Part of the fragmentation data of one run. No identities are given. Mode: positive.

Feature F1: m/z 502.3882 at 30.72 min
218.8995 6
220.0812 5
331.3666 23
332.3700 5
361.4258 3
372.0568 3
380.9420 10
382.7876 5
391.4161 4
402.1711 5
413.4969 4
417.2112 13
418.3589 5
423.6765 4
429.4664 3
430.7752 6
431.7804 3
441.5185 5
444.5115 8
446.4921 19
449.7155 4
455.7343 4
456.9341 14
459.4664 7
460.5100 4
465.7256 3
466.5001 11
467.6645 12
469.6987 4
472.4213 3
485.5758 100
494.0312 8

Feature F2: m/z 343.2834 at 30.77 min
71.0733 3
99.0704 2
101.0533 14
119.0727 42
149.1628 4
153.1764 6
154.9674 3
217.2294 2
231.2583 100
232.0399 5
253.2643 3

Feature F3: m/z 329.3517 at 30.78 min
123.1648 5
147.1192 3
149.1680 8
160.9754 3
175.1146 7
177.1457 4
189.1310 3
199.2457 4
209.2244 5
210.1426 3
217.2107 45
219.2419 6
231.2234 3
243.2753 2
253.2147 32
269.3129 12
273.2751 100
274.2448 3
274.9364 5
285.3490 9

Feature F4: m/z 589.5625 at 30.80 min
277.2170 7
335.2211 6
391.7056 10
395.3418 9
403.4397 10
439.8501 5
469.4611 6
476.4915 7
477.5613 30
487.8053 10
490.4707 7
501.5459 21
504.4590 23
505.4090 15
511.4811 9
512.7953 6
513.5953 16
515.5598 9
517.0053 6
518.4163 6
519.4484 5
526.5729 11
528.8925 10
529.7039 20
530.5236 10
531.5627 35
532.6970 7
533.6022 7
543.7002 12
544.6610 8
545.5009 11
547.4839 6
554.5594 8
557.6128 13
571.5980 100
572.4976 33

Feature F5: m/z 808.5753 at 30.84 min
199.1940 100
199.9160 3
459.4565 7
487.4628 8
503.4653 3
531.4623 2
609.6425 2
749.8118 15
790.9020 8
791.7886 71

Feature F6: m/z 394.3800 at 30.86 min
109.1310 10
137.1701 4
149.1264 3
236.1987 4
247.2865 2
252.3173 4
266.2435 3
290.3516 4
295.3672 4
296.3488 7
305.3707 4
318.3477 3
320.3409 3
335.4016 6
349.4195 7
351.3917 4
359.2691 3
362.4146 9
363.3636 4
377.4378 100
385.4197 3

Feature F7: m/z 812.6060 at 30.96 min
199.2211 82
208.0472 6
227.2463 100
227.9345 8
243.2927 3
271.2604 4
331.3522 5
605.8028 5
627.7275 6
714.7745 4
725.7418 7
753.8274 2
794.7981 6
795.8658 11

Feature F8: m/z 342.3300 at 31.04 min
97.1013 5
110.1043 3
162.1851 2
229.2134 2
234.2549 3
256.2929 3
282.3144 39
300.3248 100
324.3250 45
327.2637 3
332.2353 3

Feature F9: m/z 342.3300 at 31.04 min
179.1166 4
226.2627 4
232.2626 7
256.2384 5
267.2905 20
281.8078 15
323.0629 4
325.3602 100
326.1727 19

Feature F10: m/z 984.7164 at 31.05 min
95.0854 3
99.0439 6
103.0388 3
109.1010 5
119.0853 3
121.1009 3
135.1164 3
181.1217 2
199.1324 14
213.1480 39
225.1478 8
309.2781 100

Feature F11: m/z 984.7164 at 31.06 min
199.1328 2
213.1504 13
225.2018 6
309.3563 100
309.9883 8
331.3471 3
335.3565 6
353.4142 10
441.4955 8
485.5314 3
833.7678 3
899.8348 3
904.0342 4
920.9934 10
935.8892 26
953.1062 2

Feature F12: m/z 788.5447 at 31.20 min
184.0858 17
603.7478 100
604.6078 3
687.7119 2
703.1736 2
730.7294 3
752.8602 5
754.7704 36
770.7461 37
771.7618 7

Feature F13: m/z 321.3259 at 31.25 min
71.1020 3
95.1019 7
139.1505 5
167.1844 8
169.2098 5
177.1218 11
191.2299 9
209.0582 4
221.2277 8
246.2939 3
249.3131 9
261.2944 8
262.2820 5
263.3134 6
277.3208 5
279.1462 4
293.3046 7
303.3595 100
304.2575 8

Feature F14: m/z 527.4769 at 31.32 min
185.1563 10
228.9140 3
235.2110 3
259.2969 4
285.2940 3
341.4036 22
406.4335 3
409.4310 4
418.7464 3
442.2198 12
443.2769 8
445.4726 3
446.3265 3
451.6644 3
455.7372 5
464.4669 12
465.5497 8
467.5074 25
468.4136 5
469.5271 17
470.3491 3
471.5438 31
481.8369 9
483.7038 5
491.4746 5
492.5377 7
493.5220 6
495.5589 22
500.3647 3
509.5453 100
510.5627 50
511.6177 4
512.4613 3
518.4512 6
519.2064 88

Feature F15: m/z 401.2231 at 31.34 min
275.3163 2
345.2907 100
346.3018 4
355.2171 2
356.4006 4
384.4403 2

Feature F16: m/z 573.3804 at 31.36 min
202.2119 32
203.2040 15
221.2580 7
407.4111 5
433.2872 10
445.9239 8
447.3976 9
457.3750 15
461.5384 84
474.5405 8
485.5920 10
487.8497 9
488.5896 13
489.6712 5
494.7081 10
497.3404 6
499.5643 11
509.5536 6
510.6760 10
513.5232 19
514.5221 12
515.6223 22
516.4683 13
517.6210 13
527.6422 8
528.8887 7
529.5136 8
537.6393 10
538.8088 5
541.7200 5
545.7047 7
554.6683 38
555.6809 100
556.6136 27
558.7087 10
564.2410 14

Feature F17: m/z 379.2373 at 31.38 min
109.0888 11
111.1211 3
123.1617 14
197.2524 3
213.0842 2
259.2403 3
305.3269 5
308.3182 100
309.3293 15
321.3555 15
322.7315 5
337.3127 10
346.1644 2
362.4439 24

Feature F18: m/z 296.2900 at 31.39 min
69.0852 10
71.0447 6
83.1084 33
111.1512 78
114.0839 8
126.1262 6
128.1297 11
151.0504 6
167.2083 4
169.2158 6
184.2179 62
184.8290 9
195.0654 6
199.2372 32
213.1937 74
226.2362 81
236.2856 75
239.3016 65
251.2574 7
253.3002 7
278.3392 100

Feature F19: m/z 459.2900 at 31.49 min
109.1013 2
291.0764 4
346.1633 6
347.1416 14
385.1906 5
401.2246 3
402.2257 30
403.2309 100
440.3513 5
441.2540 11

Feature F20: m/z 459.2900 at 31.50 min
401.4236 11
402.4288 76
403.4025 100
441.4794 4

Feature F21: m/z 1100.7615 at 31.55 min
227.2297 100
228.1066 4
271.2888 7
359.3771 10
403.3979 3
487.5557 3
529.5463 2
531.6329 5
557.6378 2
575.6280 3
619.6223 3
857.8650 6
1083.9047 34

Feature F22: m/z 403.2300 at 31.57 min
174.1484 2
289.0979 4
290.1012 11
291.0790 2
345.1607 18
346.1639 100
347.1668 26
403.2295 73

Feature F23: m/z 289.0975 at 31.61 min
106.1365 29
107.1484 66
109.0979 100
113.0537 15
121.1643 22
122.9670 13
124.0578 14
152.9942 13
164.0066 23
171.1318 21
175.8415 20
189.0616 21
192.1785 12
212.9427 34
229.2200 49
234.0522 36
246.0423 43
273.1723 11

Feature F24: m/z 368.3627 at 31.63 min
123.1475 7
124.1455 7
165.1978 6
193.0502 5
240.2988 4
253.2995 5
302.1959 4
325.7652 3
327.2898 5
336.4020 6
341.2879 100
351.3965 20

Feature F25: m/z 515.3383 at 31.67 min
94.0970 6
100.8696 6
106.9132 8
106.9610 6
123.9182 7
164.0621 8
191.2150 6
194.1092 7
196.2521 6
199.9398 7
295.9523 7
403.2023 30
418.2239 8
441.2504 26
459.2637 100

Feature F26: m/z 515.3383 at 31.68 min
193.1215 2
357.3270 2
389.4623 2
403.2114 4
415.4818 2
441.5005 19
454.5490 2
455.5253 5
458.5149 4
459.4410 100
471.5216 7
496.6866 6
497.5721 46
498.4984 13
499.5039 6

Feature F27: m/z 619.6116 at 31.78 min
184.1348 100
184.8353 11
311.1816 6
419.3310 2
559.6750 5
561.6602 4
601.7212 28
602.6891 2

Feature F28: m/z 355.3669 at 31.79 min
103.1371 100
152.0159 4
173.2062 6
199.1093 4
243.1275 13
262.2548 5
267.3334 27
268.2415 13
270.3209 4
272.1888 4
278.7757 4
293.0471 4
297.3608 5
299.3642 30
340.1424 6

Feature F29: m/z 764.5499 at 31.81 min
199.2102 67
227.2562 100
228.1046 3
459.4004 4
487.5002 3
579.7930 2
623.6138 2
746.9225 11
747.7405 62

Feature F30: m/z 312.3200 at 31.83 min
129.1627 45
137.1001 43
157.2045 58
185.2213 68
198.1658 71
199.2101 100

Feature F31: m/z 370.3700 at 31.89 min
115.1489 11
117.0102 4
128.1412 6
180.2343 6
186.1613 5
262.2629 3
268.9455 4
270.7288 3
282.2893 3
287.2397 6
295.2863 8
306.9717 4
307.6716 2
309.6734 4
315.2821 3
326.3267 6
328.6644 25
329.3185 30
330.3617 2
334.8212 5
353.3526 100
354.0157 8

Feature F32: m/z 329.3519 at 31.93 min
98.9839 71
127.8548 10
156.1729 15
157.1777 14
175.1097 13
186.9113 8
187.1110 20
189.1260 36
195.0357 21
203.1420 50
284.2887 12
299.3128 100
307.3378 11
311.1999 12
311.3155 13
311.3443 9
312.2966 92

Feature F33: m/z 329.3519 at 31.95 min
135.1132 3
137.1159 3
149.1290 5
175.1366 7
189.1366 11
203.2426 38
205.2257 3
209.2249 5
217.2716 10
237.2642 2
253.1103 17
270.3029 6
271.3165 6
272.2934 7
273.3167 8
283.0856 4
293.2894 6
297.1760 8
311.3256 71
312.3431 100
313.3440 5

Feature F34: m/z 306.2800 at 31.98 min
120.1604 21
121.0966 17
140.0041 12
151.1104 54
179.1753 24
185.2217 12
212.1818 18
218.0604 26
220.8711 43
249.2581 100
250.0531 25
278.1898 36
298.3701 15

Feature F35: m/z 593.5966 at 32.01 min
295.8166 6
323.3281 5
364.7655 8
377.7146 8
421.3919 7
449.5071 6
459.0147 6
477.5007 9
480.5870 33
487.3831 5
495.7061 15
505.5385 13
507.6640 6
509.3751 11
510.4074 8
519.6566 11
520.8938 6
530.8049 12
533.5571 43
534.3868 5
535.4393 24
536.3885 6
537.5616 22
546.8475 8
547.5820 11
548.6077 17
550.0120 7
557.7119 16
561.7195 13
562.6370 9
575.6919 100
576.6328 53
577.4490 9
585.2952 67
586.1691 5
587.4765 6

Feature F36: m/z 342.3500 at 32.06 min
109.0890 9
110.1366 8
111.1158 5
170.1508 6
177.1511 3
187.1805 2
188.2407 3
197.1842 3
213.8401 3
223.0907 4
225.7638 2
283.7260 2
284.3547 2
297.3541 5
307.3102 3
311.3680 3
315.2993 4
324.3856 100
325.3177 69
327.0020 3

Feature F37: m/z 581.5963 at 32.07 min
163.1057 2
171.1811 6
285.1328 21
299.0808 100
435.4800 2
451.6587 4
458.6866 3
479.4008 5
496.0764 2
507.7198 2
518.4563 2
521.6969 11
522.6753 2
523.7072 4
525.5251 6
535.7672 4
537.7578 3
545.6899 2
546.6559 2
563.5950 26
564.7474 16

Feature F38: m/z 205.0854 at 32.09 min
103.1368 2
107.1215 5
133.1175 2
136.0462 2
145.0214 6
149.1403 100
163.1445 54
163.9467 4
169.9555 9
173.1153 6
177.2104 29
178.1992 8
187.1874 49
189.0257 3
191.9909 2
195.9198 11

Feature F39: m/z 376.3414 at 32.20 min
137.1010 16
147.0465 6
151.1648 6
152.1155 4
157.1824 4
171.2104 3
178.8895 6
194.1850 5
197.2030 12
202.1975 8
210.1190 7
227.2298 6
233.2455 3
246.2594 11
256.3142 4
258.2740 14
260.1497 5
263.2262 4
271.2697 4
272.2367 12
289.3432 12
292.1841 10
293.3361 30
300.2646 13
302.1818 12
313.3877 12
316.1701 5
325.3907 3
331.3930 10
341.3387 39
346.2957 8
348.4057 9
356.7952 4
358.4098 100
362.2667 8
367.8449 3

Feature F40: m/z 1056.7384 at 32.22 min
227.2563 100
227.9336 13
271.2927 4
359.3633 8
487.5973 5
531.5463 6
575.5886 3
813.8667 4
1039.1917 4
1040.0165 26

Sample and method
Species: Homo sapiens
MS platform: LTQ Orbitrap Velos
Study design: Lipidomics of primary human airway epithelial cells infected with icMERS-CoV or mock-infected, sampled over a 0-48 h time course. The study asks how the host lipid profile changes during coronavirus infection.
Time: 12 h
Material: primary human airway epithelial cells
Method: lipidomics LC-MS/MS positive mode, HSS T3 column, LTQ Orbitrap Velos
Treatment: icMERS-CoV infection
Dataset: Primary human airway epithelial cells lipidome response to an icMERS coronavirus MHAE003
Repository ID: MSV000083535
